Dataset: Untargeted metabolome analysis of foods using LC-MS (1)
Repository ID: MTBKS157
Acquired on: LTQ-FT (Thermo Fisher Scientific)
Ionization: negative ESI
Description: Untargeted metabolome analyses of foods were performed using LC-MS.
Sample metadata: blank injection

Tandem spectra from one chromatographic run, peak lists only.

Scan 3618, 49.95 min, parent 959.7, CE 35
686.1, 32; 713.0, 39; 848.2, 29; 850.2, 62; 899.4, 15; 913.9, 27; 916.0, 15; 920.6, 73; 923.6, 28; 941.2, 100

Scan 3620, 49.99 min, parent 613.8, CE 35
283.1, 28; 312.0, 12; 411.4, 60; 456.3, 17; 482.4, 12; 517.2, 20; 521.1, 100; 523.0, 17; 524.2, 9; 525.2, 17; 550.2, 36; 551.9, 15; 567.0, 36; 568.0, 78; 569.2, 10; 569.9, 12; 575.4, 11; 592.8, 9; 595.0, 70; 595.7, 17; 596.3, 32

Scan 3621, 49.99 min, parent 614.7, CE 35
213.0, 19; 368.0, 15; 387.1, 10; 411.0, 12; 427.8, 21; 446.0, 13; 457.8, 16; 458.6, 7; 470.0, 25; 473.0, 19; 483.0, 23; 484.9, 4; 508.5, 16; 525.1, 22; 539.9, 20; 547.9, 13; 551.9, 11; 557.2, 9; 558.1, 19; 565.1, 6; 567.9, 13; 569.4, 51; 570.5, 8; 578.4, 10; 585.9, 19; 587.1, 6; 596.1, 49; 597.0, 9; 605.1, 100

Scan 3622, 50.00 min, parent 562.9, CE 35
262.7, 7; 349.2, 17; 362.2, 19; 387.9, 57; 449.0, 30; 478.7, 11; 488.3, 46; 489.0, 9; 505.0, 10; 506.0, 11; 517.1, 26; 520.0, 10; 526.2, 19; 526.9, 47; 528.4, 12; 540.7, 57; 544.7, 100; 545.9, 66; 549.0, 6

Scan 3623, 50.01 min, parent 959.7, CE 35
640.3, 49; 847.6, 58; 926.1, 100

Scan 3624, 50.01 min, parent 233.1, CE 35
215.1, 100; 217.0, 3; 233.0, 3

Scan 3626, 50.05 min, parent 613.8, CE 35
443.3, 55; 456.1, 75; 473.9, 47; 508.2, 55; 523.8, 46; 527.1, 29; 552.3, 94; 567.2, 75; 569.3, 100; 571.5, 55; 576.2, 71; 581.4, 39; 590.3, 58; 592.9, 27; 595.8, 38; 604.8, 89; 613.5, 81

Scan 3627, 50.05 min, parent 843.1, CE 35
558.6, 53; 697.3, 22; 741.0, 39; 752.8, 59; 785.0, 38; 796.7, 78; 797.4, 11; 798.3, 85; 825.0, 46; 825.8, 100; 833.8, 65; 835.7, 34

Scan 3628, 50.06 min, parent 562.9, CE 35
194.8, 21; 213.1, 10; 307.1, 10; 362.5, 14; 412.3, 21; 419.2, 34; 431.0, 36; 475.8, 27; 494.8, 18; 500.0, 20; 500.9, 49; 516.0, 100; 517.1, 96; 517.9, 30; 519.4, 37; 524.8, 7; 526.2, 24; 534.9, 71; 540.2, 25; 540.9, 38; 543.7, 34; 544.5, 45; 545.1, 100; 545.8, 29; 556.0, 28

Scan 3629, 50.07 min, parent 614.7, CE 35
351.2, 5; 365.0, 4; 406.1, 9; 472.0, 38; 484.0, 7; 487.0, 7; 500.6, 21; 519.4, 4; 530.6, 21; 546.5, 15; 550.2, 23; 550.9, 30; 555.2, 23; 568.0, 33; 568.7, 5; 570.2, 18; 571.0, 8; 577.3, 8; 584.0, 100; 587.2, 7; 592.0, 33; 596.9, 82; 597.5, 34; 614.8, 41

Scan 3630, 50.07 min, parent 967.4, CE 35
805.9, 14; 807.1, 100; 877.6, 30; 922.3, 18; 950.2, 38

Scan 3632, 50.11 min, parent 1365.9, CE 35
1094.1, 58; 1347.2, 100

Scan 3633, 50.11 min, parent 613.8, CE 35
274.9, 9; 311.1, 7; 369.3, 8; 446.3, 44; 496.0, 69; 517.8, 31; 523.7, 100; 538.7, 14; 541.8, 18; 551.9, 16; 552.9, 18; 566.5, 7; 567.2, 47; 568.0, 12; 568.8, 12; 578.0, 6; 582.6, 77; 584.0, 7; 586.6, 16; 590.4, 73; 594.5, 13; 595.2, 18; 596.0, 39; 596.8, 15; 598.5, 25; 605.6, 23; 610.8, 8; 613.6, 15

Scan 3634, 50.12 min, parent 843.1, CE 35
781.0, 12; 785.1, 54; 807.2, 10; 820.2, 100; 824.9, 45; 827.0, 64; 832.9, 78

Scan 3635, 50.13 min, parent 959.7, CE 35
899.2, 41; 901.9, 43; 915.5, 15; 920.9, 36; 922.3, 67; 927.0, 100; 930.6, 21; 932.1, 34; 941.1, 29

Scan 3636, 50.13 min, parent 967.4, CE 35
756.9, 7; 759.2, 24; 806.0, 16; 807.4, 27; 861.5, 18; 885.0, 30; 939.7, 6; 941.3, 18; 943.8, 21; 944.7, 19; 946.7, 6; 954.1, 100; 967.8, 12

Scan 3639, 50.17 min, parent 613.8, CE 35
332.1, 15; 413.1, 21; 439.5, 15; 465.7, 13; 477.5, 11; 512.2, 41; 517.3, 36; 523.5, 21; 525.7, 33; 527.8, 27; 534.4, 22; 545.2, 31; 549.5, 20; 561.0, 8; 563.0, 29; 567.7, 58; 569.8, 20; 571.9, 14; 575.5, 50; 583.1, 10; 584.2, 18; 593.1, 24; 596.1, 100; 604.5, 30; 614.0, 72

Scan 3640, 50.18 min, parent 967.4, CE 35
805.9, 33; 834.5, 31; 840.0, 11; 899.2, 16; 907.7, 24; 909.0, 9; 930.7, 8; 944.5, 31; 950.1, 10; 953.5, 100; 967.7, 35

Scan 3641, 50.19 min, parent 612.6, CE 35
383.8, 12; 438.3, 8; 474.1, 8; 474.9, 5; 487.1, 17; 525.5, 20; 527.9, 15; 544.0, 6; 545.1, 100; 552.1, 18; 565.5, 21; 566.6, 43; 569.3, 11; 579.7, 18; 583.9, 9; 584.8, 5; 589.4, 44; 593.7, 69; 594.8, 88; 598.0, 12; 603.4, 57; 604.7, 41; 612.8, 42

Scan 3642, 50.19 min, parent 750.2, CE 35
305.1, 28; 537.9, 22; 613.8, 44; 624.0, 100; 703.9, 55; 704.7, 65; 706.2, 95; 713.7, 34; 717.8, 92; 731.6, 54; 732.4, 58; 745.6, 17

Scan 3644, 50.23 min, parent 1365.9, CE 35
1362.5, 100; 1366.1, 31

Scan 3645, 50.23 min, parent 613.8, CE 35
337.1, 12; 493.9, 21; 518.1, 20; 538.3, 21; 549.7, 35; 550.9, 29; 556.1, 11; 562.8, 10; 567.2, 21; 568.0, 38; 569.3, 9; 570.5, 36; 583.0, 28; 592.4, 19; 593.2, 34; 596.0, 75; 596.7, 11; 599.2, 100; 604.4, 31

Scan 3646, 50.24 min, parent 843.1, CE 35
667.1, 34; 733.2, 8; 752.7, 26; 760.8, 12; 770.5, 43; 771.5, 18; 778.7, 26; 809.0, 66; 813.3, 100; 821.3, 41; 824.9, 67; 828.5, 40

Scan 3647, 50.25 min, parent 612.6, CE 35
278.1, 25; 428.4, 3; 480.2, 13; 515.6, 7; 521.3, 11; 528.9, 23; 530.9, 13; 537.8, 6; 544.0, 7; 549.2, 14; 566.2, 100; 566.9, 18; 569.1, 6; 574.2, 36; 576.2, 52; 577.1, 12; 585.9, 43; 589.4, 34; 594.3, 36; 599.7, 24; 603.1, 47; 611.1, 22

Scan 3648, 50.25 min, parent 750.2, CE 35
356.1, 8; 357.5, 16; 391.3, 10; 419.3, 12; 616.0, 9; 677.5, 15; 682.3, 50; 687.2, 17; 691.4, 22; 692.1, 15; 704.9, 25; 706.1, 44; 707.0, 16; 716.5, 100; 718.0, 43; 720.9, 20; 722.6, 18; 724.9, 19; 727.8, 8; 730.9, 74; 732.1, 12; 741.4, 16

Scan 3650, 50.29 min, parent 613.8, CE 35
381.0, 28; 401.9, 17; 434.5, 24; 445.1, 23; 453.0, 22; 467.5, 14; 517.2, 14; 524.8, 100; 545.9, 12; 550.0, 19; 553.8, 20; 558.8, 11; 567.3, 66; 567.9, 29; 568.6, 18; 569.3, 42; 577.4, 11; 583.7, 22; 590.6, 24; 593.2, 24; 594.4, 36; 596.0, 25; 597.5, 68; 605.0, 11

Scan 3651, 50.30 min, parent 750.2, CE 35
508.7, 30; 532.3, 7; 545.2, 8; 626.2, 11; 659.9, 45; 661.7, 19; 701.5, 10; 703.7, 65; 705.5, 30; 715.6, 10; 730.2, 30; 731.6, 100; 732.8, 16; 742.0, 34

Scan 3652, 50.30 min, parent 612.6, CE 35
355.3, 12; 371.0, 9; 483.8, 19; 505.8, 12; 528.1, 13; 536.4, 36; 541.4, 37; 553.2, 66; 565.9, 9; 566.8, 16; 568.6, 24; 574.9, 63; 579.9, 24; 580.5, 73; 583.9, 57; 585.6, 17; 590.6, 18; 592.0, 100; 594.8, 46

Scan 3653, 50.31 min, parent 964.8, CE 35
593.2, 10; 653.5, 26; 834.5, 23; 865.6, 17; 937.5, 52; 945.9, 35; 946.6, 100; 955.8, 95

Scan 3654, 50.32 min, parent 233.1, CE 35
189.0, 1; 213.2, 1; 215.1, 100; 217.0, 3; 233.2, 5

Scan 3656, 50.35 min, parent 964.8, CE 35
832.7, 49; 839.2, 26; 864.1, 9; 865.1, 8; 882.0, 23; 892.0, 14; 905.2, 11; 918.6, 30; 935.8, 53; 945.3, 9; 946.5, 100

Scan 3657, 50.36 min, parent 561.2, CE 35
269.5, 8; 325.4, 3; 347.4, 6; 357.1, 6; 403.3, 9; 461.1, 8; 465.0, 22; 470.9, 14; 487.9, 6; 493.2, 9; 497.2, 16; 497.9, 8; 499.9, 4; 503.2, 4; 510.8, 8; 514.9, 22; 516.7, 22; 517.7, 26; 523.5, 6; 531.8, 11; 533.9, 15; 542.1, 15; 543.3, 100; 544.7, 8; 545.9, 12; 552.0, 30

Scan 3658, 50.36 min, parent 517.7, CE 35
173.1, 25; 257.0, 7; 298.0, 9; 336.1, 14; 372.3, 14; 376.9, 12; 381.1, 28; 387.9, 27; 417.1, 41; 443.3, 77; 445.7, 14; 449.3, 32; 450.0, 32; 471.3, 100; 472.2, 92; 474.2, 15; 482.0, 27; 494.7, 12; 499.8, 79; 501.9, 8; 507.9, 73; 509.5, 19

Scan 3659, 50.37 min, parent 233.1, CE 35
187.0, 1; 189.0, 2; 205.1, 2; 215.1, 100; 217.2, 2; 233.1, 3

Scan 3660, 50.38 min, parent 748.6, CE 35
586.7, 41; 602.6, 46; 660.8, 35; 681.1, 34; 711.7, 12; 731.1, 36; 732.7, 42; 739.9, 49; 748.4, 100

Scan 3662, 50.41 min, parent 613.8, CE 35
325.4, 56; 467.2, 63; 479.2, 75; 539.9, 25; 559.0, 63; 567.0, 100; 569.0, 27; 571.6, 28; 586.4, 87; 590.8, 30; 593.1, 28; 596.0, 41

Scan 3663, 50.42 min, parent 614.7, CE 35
294.2, 9; 309.1, 15; 392.2, 6; 428.1, 25; 471.6, 23; 527.6, 13; 535.9, 11; 537.8, 10; 547.1, 12; 552.3, 21; 555.0, 13; 560.3, 10; 567.8, 64; 568.9, 63; 570.1, 44; 582.1, 29; 583.2, 72; 597.1, 100; 605.6, 46; 606.7, 19; 612.6, 5

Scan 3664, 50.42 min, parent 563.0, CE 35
241.2, 14; 255.4, 8; 283.3, 8; 342.8, 15; 409.1, 10; 414.3, 11; 424.4, 35; 467.3, 16; 474.5, 35; 475.4, 41; 476.9, 14; 495.8, 18; 498.6, 19; 514.8, 69; 516.8, 75; 519.0, 70; 526.6, 34; 532.5, 25; 536.8, 22; 539.5, 56; 543.3, 36; 544.8, 100; 545.7, 58; 562.8, 29

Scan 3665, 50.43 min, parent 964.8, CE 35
885.0, 9; 896.9, 20; 900.5, 38; 903.6, 44; 920.9, 8; 931.6, 44; 944.8, 100; 947.6, 51

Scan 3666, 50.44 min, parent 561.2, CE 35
290.9, 42; 348.9, 19; 384.9, 12; 413.3, 35; 429.5, 26; 438.3, 60; 463.4, 57; 465.2, 94; 486.5, 43; 487.7, 12; 493.1, 70; 497.0, 20; 500.0, 24; 503.2, 34; 515.5, 31; 517.0, 78; 531.8, 68; 534.2, 74; 536.9, 77; 542.7, 70; 543.8, 47; 552.5, 100
